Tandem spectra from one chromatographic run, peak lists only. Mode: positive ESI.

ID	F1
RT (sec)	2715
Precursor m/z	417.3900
361.0820=100;401.4151=18;305.0735=11;387.1639=10;399.3961=9;335.2733=5;165.0018=5;372.3384=5;362.1273=4;228.9964=4;
279.2624=4;400.3624=3;146.9562=3;211.0615=3;331.1660=3;371.2849=2;215.1348=2

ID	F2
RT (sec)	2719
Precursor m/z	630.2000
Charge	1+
567.5657=100;611.9885=54;373.1713=41;613.6799=41;613.0105=41;595.2441=35;574.3411=28;371.1236=27;581.6415=23;357.3589=18;
346.3203=17;584.7156=16;495.5406=15;598.8687=15;447.2337=13;608.5444=13;446.2341=13;585.8050=13;587.9831=12;594.4159=12;
543.9079=11;570.1743=11;549.4110=11;411.4516=10;318.2507=10;573.2861=10;572.2878=10;610.2762=9;225.0229=9;542.6070=8;
377.1623=8;306.1830=8;356.1425=8;468.4023=7;576.7722=7;223.1178=7

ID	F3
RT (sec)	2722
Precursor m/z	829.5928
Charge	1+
219.1581=100;573.6409=16;811.6324=11;812.7571=7;820.2343=7;773.5005=6;545.3990=6;643.4495=5;671.5179=4;784.5278=4;
203.1614=4;229.1881=4;574.7154=4;550.6350=3;417.4325=3;551.7767=3;579.3460=3;611.4828=3;587.6494=3;601.5350=3;
795.0220=3;682.5686=3;768.2433=2;644.5739=2;585.7096=2;572.5729=2;785.6555=2;744.4338=2;810.6929=2;683.3621=2

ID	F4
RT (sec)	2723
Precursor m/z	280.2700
280.2666=100;263.2397=54;245.2291=34;109.1024=7;95.0866=6;123.1182=5;165.1655=5;151.1497=4;114.0925=4;149.1341=4;
179.1814=4;128.1083=4;142.1241=4;184.1714=4;135.1182=4;163.1498=4;170.1559=3;156.1400=3;121.1024=3;137.1338=3;
97.1022=3;161.1343=3;147.1183=3;175.1499=3;198.1874=2;189.1658=2;133.1027=2;221.2285=2;100.0767=2;167.1448=1;
111.1180=1;224.2030=1;179.1446=1;119.0869=1;139.1129=1;125.0976=1

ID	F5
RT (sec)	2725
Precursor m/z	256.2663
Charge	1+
238.2602=100;158.1955=24;202.2592=14;124.1054=12;239.1006=11;186.2175=10;126.1621=9;111.1282=9;184.2148=9;247.1866=9;
196.1189=8;200.1948=7;127.1128=7;240.0535=6;214.2220=6;135.1075=6;215.1893=5;220.1974=5;86.0410=5;153.1358=5;
159.0992=4

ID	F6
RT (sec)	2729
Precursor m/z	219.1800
219.1766=100;141.0019=28;105.0459=5;95.0502=5;203.1453=3;135.1182=1

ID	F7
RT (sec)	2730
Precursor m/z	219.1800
141.0167=100;121.1522=50;163.1173=38;177.2053=33;123.1444=28;201.0930=25;191.1158=20;149.1104=19;159.1656=17;203.2176=16;
137.1122=11;81.1167=11;161.1997=8;107.1375=7;125.1559=6;95.0726=5;173.0863=5

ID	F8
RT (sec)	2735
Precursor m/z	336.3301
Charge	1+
319.2796=100;301.2818=29;280.2107=14;224.1520=10;252.2837=8;226.1506=7;318.3032=6;238.2897=5;266.2608=4;247.2029=4;
170.2023=4;291.3291=4;203.1878=4;223.1545=3;235.2903=3;210.2385=3;191.1354=3;328.0679=3;121.0667=3;212.1883=3;
179.1663=3;163.0674=2;149.0633=2;198.1642=2;193.2062=2;320.1938=2;137.1117=2;233.2838=2;123.1464=2;209.2686=2;
156.1986=2;282.2604=2

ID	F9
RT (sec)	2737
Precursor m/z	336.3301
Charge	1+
319.3455=100;280.2503=13;318.3439=9;224.2289=7;170.1745=6;266.2842=6;240.2798=5;226.2866=5;212.2418=5;196.2147=4;
252.3111=3;238.1740=3;165.1466=3;154.1022=3;179.2274=3;128.1512=3;189.1707=2;272.2177=2;97.0877=2;320.3612=2;
205.9961=2

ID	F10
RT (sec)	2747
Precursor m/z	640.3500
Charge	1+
584.2576=100;312.3012=50;311.2971=37;583.2550=34;528.1940=29;434.1624=17;117.0560=16;527.1933=15;313.3034=11;388.1997=11;
433.1598=9;332.1397=8;395.0942=7;387.1956=7;331.1361=6;277.1269=5;133.0872=4;173.0382=4;277.9004=4;289.8971=4;
370.1842=4;184.9869=4;359.3105=4;305.2464=4;614.7538=4;118.0601=4;567.3804=3;604.9197=3

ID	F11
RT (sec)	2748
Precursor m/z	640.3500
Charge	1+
584.2736=100;623.2834=95;583.3439=33;312.3676=32;311.2733=28;433.1837=15;434.2520=15;585.2239=5;505.2113=4;605.3776=4;
313.2956=4;623.9640=4;581.9930=4;387.2591=3;566.3804=2;528.3467=2;627.1058=2;487.4951=2

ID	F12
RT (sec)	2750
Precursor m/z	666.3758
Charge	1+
621.3167=100;509.1906=39;565.2538=17;335.1805=11;279.1171=8;453.1272=7;271.2087=7;433.1587=5;223.0542=3;215.1450=3

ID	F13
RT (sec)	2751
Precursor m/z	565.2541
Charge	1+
509.2283=100;335.1966=16;271.2165=11;453.1469=8;279.1203=5;215.1309=4;241.2119=2

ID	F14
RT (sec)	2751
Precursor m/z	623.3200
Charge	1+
623.3240=100;434.1619=26;433.1588=16;435.1646=10;147.1184=3;378.0979=3;245.0002=3;377.0956=3;148.1216=2;295.1123=2;
296.1170=1;189.1655=1;190.1692=1;379.1004=1;321.0323=1;510.1914=1;566.2589=1;239.0505=1;279.1171=1;280.1213=1;
246.0042=1;223.0520=1

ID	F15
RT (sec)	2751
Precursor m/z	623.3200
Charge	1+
434.2046=100;567.3444=67;433.2231=65;417.2267=44;566.3331=36;511.2875=30;510.2737=28;435.1932=22;378.1482=11;377.1290=10;
454.1671=9;336.2038=7;509.3180=7;279.1093=7;352.1827=7;272.3118=6;361.1310=6;271.2335=6;337.2435=6;280.1381=6;
351.2013=5;321.0640=5;296.1033=5;241.1637=5;335.1200=5;453.1581=5;295.1158=5;273.2276=5;565.4332=4;215.1429=4;
244.9650=4;240.0402=4;455.2447=4;416.2999=3;322.1333=3;242.2104=3

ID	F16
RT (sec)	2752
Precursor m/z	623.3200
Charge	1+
434.2128=100;433.2124=70;567.3220=60;417.2086=38;566.3289=36;510.2475=27;435.1727=23;511.2544=21;378.1090=13;377.1179=13;
454.1557=10;361.1221=7;352.2000=7;509.2746=7;337.2435=6;295.1179=6;272.1763=6;336.2048=5;351.2240=5;245.0307=5;
280.0981=5;239.0569=5;279.1219=5;453.1581=5;321.0369=4;335.2014=4;565.4060=4;271.3129=4;296.1292=4;322.1225=4;
223.0598=4;242.1689=4;215.1775=3

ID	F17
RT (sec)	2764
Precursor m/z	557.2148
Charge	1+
540.1563=100;183.0909=11;340.0734=11;538.4918=3;501.3622=2

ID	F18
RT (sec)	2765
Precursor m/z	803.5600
413.2658=100;219.1425=45;220.1286=31;786.4630=25;221.1711=9;730.6074=6;785.2634=4;729.6689=4;747.4296=3;203.1911=2;
414.1347=2;561.1755=2;505.4773=2

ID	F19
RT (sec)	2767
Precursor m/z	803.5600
413.2917=100;219.1021=47;220.1394=43;786.5001=31;221.2102=14;730.5050=5;785.3231=5;747.3026=5;203.1240=3;729.3701=2

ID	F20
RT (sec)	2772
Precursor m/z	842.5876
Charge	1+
824.6520=100;807.6278=86;786.5773=79;585.5422=66;825.7228=55;782.5149=53;809.0522=43;760.7046=36;551.6444=35;624.4529=31;
757.4722=31;657.5193=29;607.3839=28;269.8561=27;625.5492=27;732.6489=26;615.5715=25;665.5307=25;648.6196=22;823.7751=21;
784.8284=20;539.4633=19;554.7388=19;599.5322=19;798.7563=19;694.9854=18;614.6642=17;834.0172=17;409.4396=17;445.3888=17;
731.5109=17;741.7661=16;679.5249=16;261.3056=16;573.6554=16;587.7547=15

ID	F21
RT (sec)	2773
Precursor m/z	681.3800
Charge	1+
622.3350=100;621.3710=13;625.3933=11;673.0228=10;663.6630=7;195.0397=5;396.1406=5;646.3959=5;639.4760=4;583.5520=4;
637.5258=4;381.2561=4;553.9671=3;645.2273=3;627.1724=3;501.2373=3;433.3106=3;623.3857=2;611.6178=2;652.8641=2;
512.3074=2

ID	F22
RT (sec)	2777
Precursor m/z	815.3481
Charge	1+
195.0381=100;116.9693=28;184.0752=27;219.1761=5

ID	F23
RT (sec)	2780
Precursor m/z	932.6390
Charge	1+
621.3806=100;915.7892=16;887.5376=16;914.6617=6;847.5541=5;523.0471=5;755.6316=4;741.7266=4;737.2062=3;849.7837=3;
872.9811=3;380.3109=3;589.4972=2;546.3536=2;876.8411=2;732.5238=2;412.3859=2;212.2071=2

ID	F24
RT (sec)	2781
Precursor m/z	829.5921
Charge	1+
219.1244=100;573.6639=10;773.5569=6;203.2158=5;812.6752=5;559.5662=5;611.4530=4;811.7448=3;784.6036=3;545.6617=3;
309.2709=3;219.9609=3;739.1177=3;765.7413=3;511.3687=3;623.4388=3;572.6982=3;659.3884=2;310.2552=2;551.5443=2;
723.6287=2;644.8303=2;769.5707=2;688.5255=2;612.5653=2;633.8158=2;699.1796=2;810.9125=2

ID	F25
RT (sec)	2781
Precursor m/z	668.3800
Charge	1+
623.3231=100;511.1959=27;510.1938=18;567.2595=12;622.3193=11;336.1836=5;280.1206=4;279.1172=4;566.2568=4;455.1333=4;
454.1311=4;337.1864=4;272.2118=3;509.1909=3;335.1796=3;435.1637=3;271.2079=3;434.1618=3;223.0540=2

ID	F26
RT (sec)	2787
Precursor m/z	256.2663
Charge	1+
238.2534=100;239.2983=34;203.2531=24;200.2329=21;143.1646=11;185.1864=9;201.2468=8;197.0693=6;116.0272=6;95.0232=6;
83.0672=5;138.1259=4;192.1319=3;112.0853=3;98.0678=3

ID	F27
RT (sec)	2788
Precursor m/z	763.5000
219.1119=100;220.0896=72;746.5803=29;221.1266=28;690.3918=27;634.4886=14;745.6387=11;546.4419=11;689.2671=9;633.4795=7;
578.3723=6;204.1524=6;203.1913=5;577.6158=5;622.6666=3;522.3306=3;743.9958=3;521.3096=2;328.2109=2;466.2740=2;
184.1233=2;179.0754=2

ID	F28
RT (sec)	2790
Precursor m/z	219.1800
219.1766=100;141.0019=17;105.0459=3;203.1451=3;95.0502=2

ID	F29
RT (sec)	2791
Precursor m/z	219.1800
141.0493=100;203.1845=36;201.1511=34;183.1391=23;135.1333=16;191.1601=12;155.1785=9;159.0157=7;203.9007=7;177.1725=7;
173.1171=5;202.1837=5;144.9577=5;153.1434=2

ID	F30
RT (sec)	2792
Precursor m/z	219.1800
140.9813=100;201.0320=62;163.1632=54;203.1670=29;135.1110=25;121.1269=22;145.0206=22;191.1049=16;177.2201=15;159.1536=14;
95.0959=11;203.8468=6;160.0872=6;164.2083=5

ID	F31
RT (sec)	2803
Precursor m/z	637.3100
581.2490=100;637.3118=34;525.1854=20;393.0905=7

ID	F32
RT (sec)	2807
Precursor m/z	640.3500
584.2578=100;133.0873=35;583.2557=27;434.1611=24;528.1950=13;433.1565=12;177.1135=11;388.2016=10;331.1320=8;527.1940=7;
370.1933=5;395.0974=5;337.0186=4;453.1050=4;93.9715=4;613.3303=4;230.8352=4;457.8920=3;294.3425=3;491.6954=3

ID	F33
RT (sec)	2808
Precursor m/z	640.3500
623.5155=100;584.3483=71;583.3734=18;434.2505=8;622.3670=7;534.2097=6;433.2398=4;585.4857=3;577.6334=2;625.0142=2

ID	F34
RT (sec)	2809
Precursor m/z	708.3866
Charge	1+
621.3153=100;551.3326=65;184.0751=55;607.3979=38;509.1900=37;495.2683=24;667.2421=15;335.1806=15;565.2580=12;453.1246=11;
663.4541=10;185.0784=10;358.8129=8;149.8264=8;304.8437=7;285.8565=7;504.3032=7;399.4026=7;337.7537=6;100.0251=6;
382.9638=6;612.3498=6

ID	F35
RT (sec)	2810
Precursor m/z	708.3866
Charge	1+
621.3970=100;663.5085=68;667.3257=19;691.3286=4;622.3851=4;664.3262=4;607.4142=2

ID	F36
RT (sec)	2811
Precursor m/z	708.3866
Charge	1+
621.3643=100;663.5474=76;667.3585=16;607.4562=5;184.0935=3;622.3491=3

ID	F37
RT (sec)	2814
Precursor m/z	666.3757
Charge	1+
621.3165=100;509.1902=38;565.2537=16;335.1804=11;279.1172=10;453.1270=7;271.2085=6;433.1581=5;223.0542=3;215.1451=3

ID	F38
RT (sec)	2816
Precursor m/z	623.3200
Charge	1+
434.2193=100;433.2173=67;567.3435=30;417.2009=29;566.3356=27;435.2054=23;510.2659=22;378.1196=14;511.3312=13;377.1562=11;
454.1861=8;321.1229=6;352.2174=5;279.1413=5;509.2923=5;280.1156=5;295.1224=5;565.3659=5;272.2327=4;239.0424=4;
296.1629=4;351.2348=4;245.0818=4;336.2636=3;215.1464=3;453.2044=3;361.1201=3;335.2650=3;337.1847=3;216.1738=3;
322.1345=3

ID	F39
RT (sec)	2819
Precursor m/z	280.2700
280.2665=100;263.2397=57;245.2290=33;95.0866=6;109.1023=6;165.1655=6;123.1181=5;179.1813=5;114.0925=4;151.1496=4;
128.1084=4;142.1241=4;149.1340=4;156.1398=4;137.1338=4;163.1500=4;184.1714=3;170.1555=3;147.1184=3;97.1022=3;
135.1182=3;121.1024=3;161.1341=3;133.1027=3;175.1500=3;198.1876=2;221.2287=2;100.0767=2;189.1657=2;111.0816=1;
111.1180=1;125.0974=1;219.2127=1;151.1136=1;139.1132=1;167.1450=1

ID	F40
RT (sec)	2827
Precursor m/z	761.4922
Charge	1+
184.0751=100;219.1763=41;185.0785=14;283.2644=3;315.3130=2;179.1077=2;125.0015=2;312.3271=2

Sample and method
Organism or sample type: Mus musculus
MS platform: LTQ Orbitrap Velos
Study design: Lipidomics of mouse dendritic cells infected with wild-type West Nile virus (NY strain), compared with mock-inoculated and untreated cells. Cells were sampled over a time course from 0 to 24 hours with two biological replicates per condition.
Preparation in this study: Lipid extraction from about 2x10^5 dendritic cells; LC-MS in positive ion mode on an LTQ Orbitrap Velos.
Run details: method: lipidomics, positive mode, LTQ Orbitrap Velos; time: 0 h; material: dendritic cells; treatment: untreated
Study: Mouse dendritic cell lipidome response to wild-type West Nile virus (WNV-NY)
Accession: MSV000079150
